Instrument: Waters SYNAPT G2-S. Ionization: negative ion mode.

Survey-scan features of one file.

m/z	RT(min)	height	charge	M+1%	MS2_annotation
266.101	5.59	3.9e3	-	-
391.198	5.65	1.8e4	-	-
421.208	5.65	1.6e4	1	20
199.134	5.65	5.7e3	-	-
413.181	5.65	5.3e3	-	-
256.156	5.73	3.2e4	-	-
360.149	5.79	4.5e4	-	-
475.088	5.79	1.8e4	-	-
377.070	5.79	1.4e4	1	23
267.124	5.79	1.1e4	-	-
281.140	5.79	8.9e3	-	-
284.151	5.79	6.9e3	-	-
332.118	5.79	5.0e3	-	-
250.112	5.79	4.9e3	-	-
362.163	5.79	4.1e3	-	-
271.062	5.87	1.1e5	-	-
419.229	5.87	1.0e4	-	-
431.192	5.87	9.0e3	-	-
445.208	5.87	7.4e3	-	-
404.175	5.87	7.1e3	1	20
445.245	5.87	5.2e3	1	32
486.181	5.87	5.0e3	-	-
387.203	5.93	1.9e5	1	19
213.114	5.93	3.8e4	-	-	C11H17O4-
507.152	5.93	2.0e4	-	-
358.133	5.93	1.7e4	1	20
455.191	5.93	1.1e4	1	25
495.224	5.93	1.1e4	1	23
429.213	5.93	9.6e3	1	21
346.133	5.99	7.9e3	-	-
388.180	5.99	5.8e3	-	-
489.104	5.99	4.5e3	1	26
285.171	5.99	3.8e3	-	-
389.218	6.08	1.1e5	-	-
413.218	6.08	1.7e4	-	-
375.202	6.08	1.3e4	-	-
373.187	6.08	1.1e4	-	-
361.152	6.08	1.0e4	-	-
270.171	6.08	8.5e3	-	-
457.207	6.08	8.2e3	1	22
385.186	6.08	7.4e3	-	-
240.124	6.08	7.2e3	-	-
432.227	6.08	4.4e3	-	-
162.023	6.08	4.2e3	-	-
669.309	6.08	3.9e3	-	-
269.046	6.14	5.1e4	1	16
381.159	6.14	5.4e3	-	-
273.171	6.22	1.2e4	-	-
286.166	6.28	1.0e5	-	-
303.145	6.28	6.1e4	-	-
401.218	6.28	5.9e4	-	-
401.182	6.28	3.5e4	-	-
698.308	6.28	2.8e4	-	-
242.140	6.28	2.6e4	-	-
431.229	6.28	2.5e4	-	-
198.114	6.28	2.1e4	1	11
675.305	6.28	2.0e4	2	80
347.172	6.28	6.3e3	-	-
271.155	6.28	5.6e3	-	-
266.101	6.28	4.6e3	-	-
196.098	6.28	4.5e3	-	-
459.093	6.36	4.6e4	-	-
283.061	6.36	2.8e4	-	-	C16H11O5-
356.153	6.36	2.6e4	-	-
331.139	6.36	2.2e4	-	-
363.018	6.36	2.1e4	-	-
175.025	6.36	1.3e4	-	-
525.234	6.36	9.5e3	-	-
113.024	6.36	9.4e3	-	-
645.312	6.36	8.4e3	-	-
297.171	6.36	7.9e3	-	-
292.122	6.36	6.4e3	-	-
475.088	6.36	6.0e3	-	-
299.096	6.36	5.9e3	-	-
411.166	6.36	5.8e3	-	-
193.035	6.36	3.9e3	-	-
302.106	6.42	1.1e5	-	-
387.166	6.42	3.0e4	-	-
299.056	6.42	2.2e4	-	-	C16H11O6-
255.160	6.42	7.3e3	-	-
157.087	6.42	7.3e3	-	-
319.122	6.42	7.1e3	-	-
348.149	6.42	6.3e3	-	-
389.181	6.42	5.8e3	-	-
399.202	6.42	5.0e3	-	-
429.176	6.42	5.0e3	1	22
455.191	6.42	4.2e3	-	-
284.032	6.42	4.0e3	-	-
381.190	6.42	3.8e3	-	-
297.040	6.42	3.5e3	-	-
415.197	6.48	3.0e5	1	18
379.012	6.48	3.9e4	-	-
290.143	6.48	2.5e4	-	-
719.814	6.48	2.5e4	-	-
199.997	6.48	1.2e4	-	-
215.129	6.48	3.9e3	-	-
457.207	6.48	3.8e3	-	-
305.160	6.57	5.3e4	-	-
513.273	6.57	2.6e4	-	-
467.192	6.57	2.3e4	-	-
413.217	6.57	2.2e4	1	26
364.180	6.57	1.6e4	-	-
379.176	6.57	1.1e4	1	26
225.150	6.57	1.1e4	-	-
227.129	6.57	1.0e4	-	-
437.181	6.57	8.7e3	1	28
427.197	6.57	7.6e3	1	23
411.202	6.57	5.8e3	-	-
388.180	6.57	4.2e3	-	-
329.160	6.63	1.2e5	-	-
401.181	6.63	2.5e4	-	-
201.113	6.63	2.3e4	-	-
419.228	6.63	1.0e4	1	22
199.134	6.63	6.3e3	-	-
362.164	6.63	4.4e3	-	-
327.218	6.71	6.1e4	1	16
401.218	6.71	3.8e4	1	21
387.202	6.71	2.5e4	-	-
267.066	6.71	2.0e4	-	-
376.143	6.71	1.5e4	-	-
212.129	6.71	1.3e4	-	-
254.140	6.71	1.3e4	-	-
270.171	6.71	1.1e4	-	-
403.232	6.71	1.1e4	1	23
288.127	6.71	9.7e3	-	-
351.147	6.71	9.3e3	-	-
263.129	6.71	6.2e3	-	-
345.228	6.71	5.5e3	-	-
425.182	6.71	4.3e3	1	32
283.191	6.71	3.9e3	-	-
469.205	6.71	3.6e3	-	-
481.208	6.77	1.2e5	-	-
415.233	6.77	1.7e4	1	21
385.186	6.77	9.4e3	1	20
242.140	6.77	8.3e3	-	-
265.144	6.77	6.6e3	-	-
417.212	6.77	6.3e3	-	-
395.205	6.77	3.6e3	-	-
409.188	6.77	3.6e3	-	-
275.129	6.77	3.6e3	-	-
316.122	6.85	3.1e5	1	13
317.160	6.85	1.9e5	-	-
415.197	6.85	6.7e4	-	-
309.101	6.85	1.1e4	1	16
404.174	6.85	6.8e3	-	-
363.147	6.85	6.1e3	-	-
483.185	6.85	6.0e3	-	-
346.169	6.85	5.2e3	-	-
330.138	6.85	3.9e3	-	-
224.129	6.91	1.1e5	-	-
226.145	6.91	4.3e4	1	12
341.160	6.91	2.2e4	-	-
314.107	6.91	1.8e4	1	18
364.184	6.91	6.5e3	-	-
294.134	6.91	4.8e3	-	-
621.326	6.91	4.7e3	-	-
515.287	6.97	3.3e5	-	-
329.233	6.97	1.0e5	-	-
214.145	6.97	2.6e4	-	-
397.220	6.97	6.6e3	-	-
268.155	6.97	6.1e3	-	-
351.218	7.05	5.6e3	-	-
183.103	7.05	4.1e3	-	-
343.176	7.11	2.4e5	-	-
365.034	7.11	4.4e4	-	-
285.077	7.11	2.9e4	-	-	C16H13O5-
497.277	7.11	2.2e4	-	-
363.181	7.11	2.2e4	-	-
328.122	7.11	1.6e4	-	-
277.144	7.11	1.2e4	-	-
238.145	7.11	1.0e4	-	-
347.165	7.11	6.5e3	-	-
266.140	7.19	3.1e5	1	13
290.143	7.19	1.4e4	-	-
295.155	7.19	9.3e3	-	-
333.171	7.19	8.8e3	-	-
393.192	7.19	7.9e3	1	24
250.145	7.19	6.4e3	-	-
264.125	7.19	6.3e3	-	-
293.139	7.19	5.5e3	-	-
365.197	7.19	5.2e3	-	-
309.207	7.19	4.3e3	-	-
441.213	7.19	3.9e3	-	-
307.192	7.25	1.0e4	-	-
351.055	7.25	6.1e3	-	-
225.150	7.25	6.0e3	-	-
251.129	7.33	7.9e4	-	-
240.160	7.33	7.6e3	-	-
228.161	7.33	6.7e3	-	-
270.171	7.33	5.6e3	-	-
253.144	7.33	5.1e3	-	-
335.060	7.39	5.8e4	-	-
363.018	7.39	1.7e4	1	15
283.061	7.39	1.3e4	-	-
702.280	7.39	1.0e4	1	35
413.181	7.39	9.9e3	-	-
493.038	7.39	7.0e3	1	20
319.117	7.39	5.8e3	-	-
311.187	7.39	3.7e3	-	-
209.085	7.45	8.1e3	-	-
